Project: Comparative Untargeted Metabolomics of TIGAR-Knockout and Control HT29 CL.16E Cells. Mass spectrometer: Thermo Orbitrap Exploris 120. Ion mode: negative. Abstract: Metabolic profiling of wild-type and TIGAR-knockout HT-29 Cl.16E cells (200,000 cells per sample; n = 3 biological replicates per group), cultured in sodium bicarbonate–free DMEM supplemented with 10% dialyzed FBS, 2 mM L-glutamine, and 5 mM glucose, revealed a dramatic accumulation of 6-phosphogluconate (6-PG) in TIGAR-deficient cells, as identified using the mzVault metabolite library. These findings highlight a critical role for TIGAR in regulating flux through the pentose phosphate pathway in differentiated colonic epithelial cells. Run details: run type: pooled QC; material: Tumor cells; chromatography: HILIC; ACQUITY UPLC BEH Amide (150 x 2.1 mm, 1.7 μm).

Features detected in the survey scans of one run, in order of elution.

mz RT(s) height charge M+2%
91.0553 44 4.5e5 - -
199.0612 44 2.7e6 1 -
120.0315 44 1.2e6 - -
93.0205 44 8.2e5 - -
185.0125 44 5.3e5 - -
747.5182 44 3.5e6 1 12
119.9761 44 1.9e6 - -
71.0138 44 1.2e6 - -
140.9863 44 1.1e6 - -
349.0784 44 1.0e6 1 -
745.5023 44 8.7e5 1 -
276.0296 44 6.7e5 - -
269.0949 44 4.1e5 1 -
181.0507 45 2.9e6 - -
719.4867 45 1.0e6 1 -
155.0714 45 5.3e5 - -
717.4707 45 5.1e5 1 -
482.2942 46 7.7e5 - -
241.0250 46 6.4e5 - -
406.0576 46 5.5e5 - -
268.0439 46 2.2e6 1 -
302.9463 46 6.6e5 - -
375.0335 46 6.3e5 - -
442.0534 46 4.3e5 - -
115.0037 46 2.9e6 - -
142.9172 46 2.5e6 - -
140.9193 46 2.1e6 - -
112.9611 46 1.6e6 - -
595.1775 46 7.1e5 - -
203.0742 46 3.9e5 - -
203.0870 47 3.1e6 - -
405.0953 47 3.1e6 1 -
286.9724 47 2.2e6 - -
284.9743 47 2.1e6 - -
178.8440 47 1.4e6 - -
182.8252 47 1.2e6 - -
311.1506 47 6.4e5 - -
611.1506 47 5.5e5 - -
344.1349 47 4.5e5 - -
84.9906 47 4.5e5 - -
300.9483 47 4.3e5 - -
71.0138 47 3.4e6 - -
180.8420 47 1.4e6 - -
180.8270 47 6.9e5 - -
212.0750 47 5.1e5 - -
258.0228 47 4.7e5 - -
390.0664 47 4.2e5 - -
135.0425 47 4.2e5 - -
256.9976 47 4.0e5 - -
353.0482 47 2.5e6 1 -
120.0316 47 1.8e6 - -
93.0206 47 9.4e5 - -
411.1036 47 6.4e5 - -
114.9582 47 6.0e5 - -
221.5076 47 5.2e5 - -
284.0178 47 5.2e5 - -
136.0265 47 4.2e5 - -
221.0221 48 1.7e6 - -
99.0087 48 1.1e6 - -
95.9801 48 7.0e5 - -
115.0401 48 3.3e6 - -
112.9611 48 1.4e6 - -
580.2681 48 9.2e5 - -
116.9286 48 1.9e6 - -
151.0071 48 9.8e5 - -
534.2849 49 1.8e6 1 -
342.2465 49 1.5e6 1 -
183.9675 49 1.4e6 - -
556.2682 49 1.3e6 1 -
554.2524 49 9.5e5 1 -
403.0490 49 5.6e5 - -
548.2988 49 5.6e5 - -
570.2836 49 5.3e5 - -
144.9617 49 4.6e5 - -
582.2835 49 4.5e5 - -
665.4036 49 4.0e5 - -
301.0152 49 7.0e5 - -
350.2134 49 4.9e5 - -
401.0326 49 4.1e5 - -
251.1417 49 2.3e6 1 -
119.0170 49 2.2e6 - -
447.1340 49 2.1e6 1 -
162.9582 49 1.6e6 - -
506.2525 49 8.5e5 - -
314.2159 49 8.4e5 - -
221.0818 49 6.6e5 - -
196.0171 50 9.6e5 - -
198.5133 50 7.7e5 - -
248.1140 50 6.9e5 - -
420.0155 50 4.6e5 - -
520.2682 50 3.9e5 - -
89.0428 50 3.9e5 - -
211.0361 50 3.4e6 - -
299.1418 50 2.4e6 1 -
271.2278 50 5.6e5 - -
524.2421 50 9.3e5 - -
206.0207 50 8.2e5 - -
129.0194 50 7.8e5 - -
474.2261 51 4.6e5 1 -
94.9654 51 1.9e6 - -
327.2330 51 1.5e6 - -
522.2262 51 6.3e5 1 -
566.4426 51 4.4e5 - -
236.1054 52 2.4e6 1 -
221.1548 52 1.5e6 1 -
433.3320 52 1.2e6 1 -
502.2572 52 7.5e5 - -
548.2419 52 6.4e5 - -
375.0993 52 4.7e5 - -
373.1012 52 4.2e5 - -
119.0170 52 2.5e6 - -
538.4113 52 1.4e6 1 -
96.9624 52 7.8e5 - -
210.9996 52 1.2e6 - -
93.0207 52 1.0e6 - -
164.9550 52 5.8e5 - -
209.0947 52 5.4e5 - -
339.3264 53 3.9e5 - -
303.2330 53 1.3e6 1 -
350.0349 53 4.2e5 - -
213.0517 54 2.9e6 1 -
120.0315 54 1.4e6 - -
311.2957 54 1.2e6 1 -
93.0205 54 8.3e5 - -
309.2799 54 6.3e5 - -
385.2524 54 7.7e5 1 -
301.2173 54 5.8e5 - -
154.9474 54 5.8e5 - -
172.9579 54 5.6e5 - -
329.2488 54 4.3e5 - -
114.9363 54 4.3e5 - -
409.3109 54 1.2e6 1 -
641.3656 54 6.5e5 1 -
112.9856 54 5.7e5 - -
853.1824 55 2.1e6 1 -
116.9286 55 2.0e6 - -
917.1944 55 1.4e6 1 -
805.1653 55 9.4e5 - -
981.2065 55 7.2e5 1 -
869.1782 55 5.6e5 1 -
138.9409 55 5.4e5 - -
552.2732 55 4.4e5 - -
71.0138 55 2.3e6 - -
741.1528 55 1.5e6 1 -
139.9381 55 1.4e6 - -
250.1448 55 1.1e6 - -
170.9969 55 9.9e5 - -
366.0299 55 9.7e5 - -
215.0925 55 6.9e5 - -
368.0269 55 6.9e5 - -
528.2728 55 5.7e5 - -
141.9378 55 5.3e5 - -
115.0037 56 2.9e6 - -
313.0786 56 2.2e6 1 -
267.2329 56 2.1e6 1 -
149.0096 56 1.9e6 - -
677.1398 56 1.3e6 - -
297.0473 56 1.3e6 1 -
613.1271 56 1.2e6 - -
224.0273 56 8.5e5 - -
225.0253 56 7.3e5 - -
166.0404 56 6.0e5 - -
240.0590 56 5.5e5 - -
593.1213 56 5.5e5 1 -
579.1382 56 4.6e5 - -
699.1342 56 4.5e5 - -
535.1323 56 1.1e6 - -
244.1377 56 6.9e5 - -
515.1260 56 6.8e5 - -
571.1081 56 4.1e5 - -
134.8947 56 4.0e5 - -
91.0220 57 3.1e6 1 32
533.1204 57 2.3e6 1 -
605.4052 57 8.2e5 1 -
526.2574 57 6.2e5 - -
506.2885 57 5.0e5 - -
351.2202 57 4.9e5 - -
451.1133 57 4.3e5 - -
477.2618 57 4.3e5 - -
120.0316 57 1.6e6 - -
341.2691 57 1.6e6 1 -
99.0088 57 8.6e5 - -
471.1197 57 7.6e5 - -
177.0920 57 7.4e5 - -
277.2175 57 6.6e5 - -
571.1502 57 6.4e5 - -
277.1806 57 5.5e5 - -
357.1491 57 3.9e5 - -
115.0037 57 2.8e6 - -
119.0172 57 2.4e6 - -
697.3915 57 2.2e6 1 -
152.0353 57 1.8e6 - -
342.2467 57 1.4e6 - -
239.2017 57 1.2e6 - -
121.0295 57 1.1e6 - -
135.9710 57 6.4e5 - -
180.0337 57 4.3e5 - -
71.0139 58 2.5e6 - -
165.0193 58 1.3e6 - -
87.0087 58 9.7e5 - -
